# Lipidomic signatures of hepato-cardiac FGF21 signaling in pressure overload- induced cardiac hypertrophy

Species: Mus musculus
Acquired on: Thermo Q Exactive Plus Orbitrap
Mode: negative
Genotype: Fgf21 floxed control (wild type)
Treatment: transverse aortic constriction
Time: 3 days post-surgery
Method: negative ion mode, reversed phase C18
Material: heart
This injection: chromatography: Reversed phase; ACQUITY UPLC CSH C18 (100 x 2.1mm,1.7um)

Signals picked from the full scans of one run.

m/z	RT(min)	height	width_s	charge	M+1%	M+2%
244.953	14.58	9.6e4	5	-	-	-
340.860	14.58	9.6e4	6	-	-	-
183.897	14.58	9.5e4	3	-	-	-
173.881	14.58	9.2e4	11	-	-	-
156.897	14.58	8.8e4	6	-	-	-
230.793	14.58	8.2e4	4	-	-	-
213.910	14.58	7.9e4	13	-	-	-
185.910	14.58	7.5e4	6	-	-	-
229.861	14.58	7.4e4	7	-	-	-
210.916	14.58	7.3e4	7	-	-	-
260.899	14.58	6.9e4	37	-	-	-
157.900	14.58	6.6e4	20	-	-	-
399.887	14.58	6.5e4	23	-	-	-
379.269	14.58	6.3e4	5	-	-	-
222.840	14.58	6.2e4	8	-	-	-
193.086	14.58	6.1e4	18	-	-	-
219.875	14.59	2.3e5	9	-	-	-
221.829	14.59	1.8e5	9	-	-	-
195.854	14.59	1.8e5	8	-	-	-
155.864	14.59	1.4e5	5	-	-	-
220.832	14.59	1.3e5	10	-	-	-
287.904	14.59	1.0e5	7	-	-	-
218.875	14.59	8.3e4	10	-	-	-
283.782	14.61	1.3e5	20	-	-	-
226.909	14.62	6.8e4	30	-	-	-
341.885	14.63	8.9e4	29	-	-	-
247.892	14.63	7.8e4	30	-	-	-
314.866	14.64	1.1e5	30	-	-	-
786.640	14.64	1.0e5	6	1	60	-
795.480	14.68	8.8e4	6	2	85	-
763.605	14.69	1.1e5	3	1	60	-
212.997	14.69	6.6e4	5	-	-	-
222.884	14.71	1.9e5	5	-	-	-
339.789	14.72	6.5e4	9	-	-	-
245.004	14.72	6.2e4	14	-	-	-
779.600	14.73	2.4e5	6	1	64	19
890.688	14.73	1.2e5	8	1	63	-
682.637	14.74	1.6e5	4	1	39	-
887.724	14.74	1.5e5	7	1	47	-
916.703	14.75	1.8e5	8	1	56	-
652.626	14.77	1.4e5	4	-	-	-
698.614	14.77	1.2e5	3	-	-	-
1467.935	14.77	9.5e4	5	1	98	-
307.003	14.78	6.9e4	10	-	-	-
212.997	14.81	7.3e4	8	-	-	-
762.624	14.82	1.9e5	3	1	46	-
648.623	14.82	1.4e5	4	-	-	-
806.619	14.82	1.2e5	3	1	67	-
244.985	14.82	7.0e4	15	-	-	-
413.026	14.82	6.7e4	37	-	-	-
678.641	14.83	1.1e5	4	-	-	-
648.633	14.83	1.1e5	3	-	-	-
985.749	14.83	8.1e4	4	1	59	-
748.587	14.83	6.4e4	3	-	-	-
473.283	14.84	1.6e5	9	-	-	-
1011.765	14.84	8.2e4	10	-	-	-
747.631	14.84	7.2e4	4	-	-	-
335.014	14.84	6.6e4	43	-	-	-
746.473	14.84	6.6e4	5	2	98	-
1028.771	14.84	6.3e4	3	1	66	-
431.016	14.84	6.1e4	25	-	-	-
269.132	14.84	6.0e4	11	-	-	-
609.558	14.85	1.4e5	10	-	-	-
1012.775	14.85	9.9e4	8	1	70	-
581.527	14.86	1.4e5	11	1	39	-
682.637	14.86	9.6e4	4	-	-	-
720.653	14.89	9.5e4	4	1	44	-
698.614	14.91	6.4e4	2	-	-	-
234.820	14.94	1.0e5	9	-	-	-
1156.727	14.96	6.1e4	3	1	90	-
1419.935	14.97	2.6e5	5	1	73	33
339.201	14.97	2.3e5	13	1	19	-
1056.803	14.97	1.3e5	4	1	69	32
265.148	14.97	6.5e4	7	-	-	-
243.953	14.97	6.2e4	3	-	-	-
793.616	14.99	1.0e5	2	-	-	-
759.480	14.99	9.8e4	3	2	90	-
1467.932	15.00	8.0e4	3	1	83	-
734.974	15.04	8.0e4	7	-	-	-
779.582	15.10	7.2e4	3	-	-	-
772.488	15.14	2.1e5	6	2	113	-
220.887	15.16	2.6e5	3	-	-	-
222.884	15.16	1.8e5	3	-	-	-
735.480	15.18	1.6e5	6	2	95	-
1483.965	15.18	1.2e5	6	1	95	46
1475.979	15.18	9.9e4	5	-	-	-
258.901	15.19	1.5e5	7	-	-	-
201.858	15.19	1.2e5	6	-	-	-
212.910	15.19	8.7e4	5	-	-	-
710.472	15.20	1.3e5	6	2	76	-
1013.780	15.23	7.3e4	5	1	80	-
1476.422	15.24	1.1e5	3	2	119	-
710.667	15.24	7.2e4	4	-	-	-
1312.950	15.26	6.4e4	3	-	-	-
680.657	15.28	7.6e4	4	-	-	-
831.459	15.30	2.6e5	7	1	52	21
232.962	15.31	1.6e5	9	-	-	-
722.668	15.34	2.0e5	4	1	49	-
1409.950	15.36	9.8e4	5	1	98	-
218.988	15.36	7.6e4	5	-	-	-
